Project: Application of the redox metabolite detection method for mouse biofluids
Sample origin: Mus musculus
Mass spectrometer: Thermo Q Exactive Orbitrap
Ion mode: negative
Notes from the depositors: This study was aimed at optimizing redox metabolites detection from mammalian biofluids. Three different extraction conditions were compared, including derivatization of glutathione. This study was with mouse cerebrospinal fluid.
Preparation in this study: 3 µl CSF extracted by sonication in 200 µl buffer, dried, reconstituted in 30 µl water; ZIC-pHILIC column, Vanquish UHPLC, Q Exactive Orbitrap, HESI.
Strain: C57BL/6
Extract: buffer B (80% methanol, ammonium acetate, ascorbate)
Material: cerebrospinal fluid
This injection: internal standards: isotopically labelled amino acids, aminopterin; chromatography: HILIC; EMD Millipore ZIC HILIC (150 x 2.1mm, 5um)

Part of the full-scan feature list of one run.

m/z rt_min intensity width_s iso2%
306.986 7.59 2.8e4 2 -
156.030 7.59 2.4e4 8 -
319.936 7.59 2.3e4 8 -
86.025 7.59 2.1e4 23 -
132.030 7.59 2.1e4 15 -
262.907 7.59 2.0e4 3 -
400.869 7.59 2.0e4 5 -
126.020 7.59 1.9e4 15 -
221.182 7.59 1.9e4 9 -
270.946 7.62 1.1e5 17 -
257.987 7.62 7.5e4 9 -
142.917 7.62 6.7e4 14 -
176.818 7.62 6.0e4 12 -
140.919 7.62 5.1e4 17 -
163.897 7.62 3.6e4 11 -
165.894 7.62 2.4e4 12 -
297.954 7.62 2.1e4 7 -
144.976 7.62 2.1e4 12 -
298.943 7.62 2.0e4 6 -
272.944 7.64 9.1e4 19 -
178.815 7.64 9.0e4 14 -
164.981 7.64 4.7e4 12 -
180.813 7.64 4.2e4 11 -
220.147 7.64 3.1e4 5 -
96.009 7.64 2.5e4 30 -
300.009 7.64 2.2e4 11 -
154.051 7.64 2.1e4 17 -
220.008 7.67 6.8e4 9 -
369.008 7.67 4.1e4 8 -
180.926 7.67 4.0e4 8 -
178.096 7.67 2.2e4 18 -
153.031 7.67 2.1e4 18 -
252.884 7.69 6.6e4 15 -
286.913 7.69 5.5e4 10 -
124.041 7.69 3.0e4 21 -
119.947 7.69 2.9e4 8 -
127.999 7.69 2.2e4 14 -
302.007 7.69 2.1e4 9 -
254.882 7.72 8.8e4 15 -
210.932 7.72 8.0e4 11 -
247.995 7.72 5.6e4 10 -
128.983 7.72 4.6e4 20 -
330.862 7.72 3.7e4 9 -
223.997 7.72 3.4e4 5 -
276.916 7.72 3.3e4 8 -
152.036 7.72 3.2e4 20 -
188.021 7.72 3.0e4 11 -
288.910 7.72 2.9e4 15 -
125.900 7.72 2.8e4 8 -
232.965 7.72 2.7e4 7 -
332.860 7.72 2.6e4 10 -
72.993 7.72 2.5e4 17 -
112.041 7.72 2.4e4 32 -
243.051 7.72 2.0e4 16 -
260.981 7.74 2.3e4 11 -
134.866 7.74 1.3e5 21 -
330.920 7.74 9.8e4 6 41
138.876 7.74 6.8e4 12 -
136.878 7.74 6.8e4 11 -
230.968 7.74 6.8e4 9 -
127.004 7.74 6.7e4 18 -
198.041 7.74 6.7e4 24 -
285.073 7.74 4.8e4 15 -
276.932 7.74 3.9e4 10 -
255.823 7.74 3.8e4 5 -
139.015 7.74 3.8e4 11 -
270.799 7.74 3.7e4 8 -
257.820 7.74 3.6e4 6 -
256.060 7.74 3.5e4 11 -
287.053 7.74 3.1e4 12 -
258.983 7.74 3.0e4 10 -
113.000 7.74 2.9e4 6 -
140.873 7.74 2.5e4 9 -
259.046 7.74 2.5e4 8 -
169.099 7.74 2.2e4 8 -
249.992 7.74 2.2e4 6 -
170.834 7.74 2.2e4 9 -
273.026 7.74 2.0e4 14 -
267.946 7.76 4.9e4 18 -
298.058 7.76 2.3e4 15 -
305.954 7.76 2.1e4 9 -
327.037 7.76 2.0e4 5 -
215.033 7.77 1.2e5 15 -
269.945 7.77 5.2e4 18 -
223.025 7.77 4.8e4 6 -
200.021 7.77 4.6e4 14 -
312.909 7.77 4.5e4 8 -
111.020 7.77 4.3e4 24 -
146.018 7.77 4.1e4 12 -
217.031 7.77 3.2e4 11 -
208.986 7.77 2.6e4 11 -
314.907 7.77 2.5e4 8 -
231.015 7.77 2.4e4 9 -
226.013 7.77 2.4e4 5 -
329.924 7.77 2.2e4 8 -
314.053 7.77 2.1e4 9 -
172.026 7.77 2.0e4 9 -
388.879 7.77 1.9e4 8 -
152.884 7.79 6.9e4 9 -
150.887 7.79 6.0e4 11 -
